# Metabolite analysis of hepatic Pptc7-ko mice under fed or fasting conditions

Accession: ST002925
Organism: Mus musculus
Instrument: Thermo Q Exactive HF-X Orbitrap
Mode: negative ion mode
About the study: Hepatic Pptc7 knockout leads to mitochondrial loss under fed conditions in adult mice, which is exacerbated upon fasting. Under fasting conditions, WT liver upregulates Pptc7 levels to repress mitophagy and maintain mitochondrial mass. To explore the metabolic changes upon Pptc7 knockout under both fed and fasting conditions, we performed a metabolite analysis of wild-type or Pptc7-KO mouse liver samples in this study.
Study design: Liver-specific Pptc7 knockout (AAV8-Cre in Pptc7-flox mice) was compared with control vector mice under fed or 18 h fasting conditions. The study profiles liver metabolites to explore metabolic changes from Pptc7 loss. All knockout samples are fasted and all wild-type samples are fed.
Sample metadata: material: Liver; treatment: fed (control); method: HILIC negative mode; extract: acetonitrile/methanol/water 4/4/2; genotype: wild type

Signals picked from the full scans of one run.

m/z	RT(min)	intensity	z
478.090	11.26	8.2e5	-
504.125	11.26	7.8e5	-
356.099	11.26	7.2e5	-
333.950	11.26	7.2e5	-
363.033	11.26	7.1e5	-
555.008	11.26	7.0e5	-
368.917	11.26	5.9e5	-
365.002	11.27	3.9e6	-
462.953	11.27	3.4e6	1
480.964	11.27	3.1e6	1
213.961	11.27	2.7e6	-
420.997	11.27	2.4e6	-
540.931	11.27	1.8e6	1
408.922	11.27	1.6e6	-
522.920	11.27	1.4e6	1
250.972	11.27	1.2e6	-
114.935	11.27	1.0e6	-
486.899	11.27	9.7e5	-
249.235	11.27	9.5e5	-
234.002	11.27	6.8e5	-
558.941	11.27	5.9e5	-
253.009	11.28	4.9e6	-
305.028	11.28	2.6e6	-
290.940	11.28	2.5e6	-
271.931	11.28	2.3e6	-
538.979	11.28	2.2e6	-
274.980	11.28	2.0e6	-
268.974	11.28	1.9e6	-
504.910	11.28	1.8e6	-
515.033	11.28	8.6e5	-
424.969	11.28	6.6e5	-
152.995	11.29	2.7e6	-
166.017	11.29	1.5e6	-
261.001	11.29	1.4e6	-
610.113	11.29	1.4e6	1
341.004	11.29	8.4e5	-
352.957	11.29	8.3e5	-
442.979	11.29	6.9e5	-
400.971	11.29	6.3e5	-
371.538	11.30	5.0e6	2
327.960	11.30	4.5e6	-
190.035	11.30	4.4e6	-
328.957	11.30	3.9e6	-
168.990	11.30	3.5e6	-
246.968	11.30	2.4e6	-
500.926	11.30	2.1e6	1
386.928	11.30	2.0e6	1
272.089	11.30	1.1e6	-
401.025	11.30	1.1e6	-
410.008	11.30	1.1e6	-
248.728	11.30	9.9e5	-
430.934	11.30	9.7e5	-
412.924	11.30	8.3e5	-
394.914	11.30	6.9e5	-
294.994	11.30	6.7e5	-
301.052	11.30	6.4e5	-
386.062	11.31	4.1e6	1
406.002	11.31	3.1e6	-
111.008	11.31	2.9e6	-
102.055	11.31	2.4e6	-
378.026	11.31	2.0e6	-
482.915	11.31	1.1e6	-
408.044	11.31	6.6e5	-
116.928	11.32	5.4e6	-
306.989	11.32	4.1e6	-
270.968	11.32	2.2e6	-
132.914	11.32	1.2e6	-
130.956	11.32	1.1e6	-
133.111	11.32	8.5e5	-
155.124	11.32	7.7e5	-
578.904	11.32	6.7e5	-
384.966	11.33	1.8e6	1
273.038	11.33	1.3e6	-
211.001	11.33	1.2e6	-
395.999	11.33	8.7e5	-
88.039	11.34	5.2e6	-
388.014	11.34	4.0e6	1
402.995	11.34	3.0e6	1
140.011	11.34	1.8e6	-
296.051	11.34	1.7e6	-
79.956	11.34	1.5e6	-
543.968	11.34	1.5e6	1
134.894	11.34	1.2e6	-
213.845	11.34	1.1e6	-
429.104	11.34	9.3e5	-
324.945	11.34	8.6e5	-
214.248	11.34	7.1e5	-
451.086	11.34	7.0e5	-
462.944	11.34	6.0e5	-
604.070	11.35	5.3e6	1
465.991	11.35	4.5e6	1
124.006	11.37	2.6e6	-
91.029	11.37	1.2e6	-
236.953	11.38	2.4e6	1
136.990	11.38	2.1e6	-
114.935	11.38	1.3e6	-
156.943	11.38	1.0e6	-
307.114	11.38	8.6e5	-
304.061	11.39	3.5e6	1
326.074	11.39	2.2e6	2
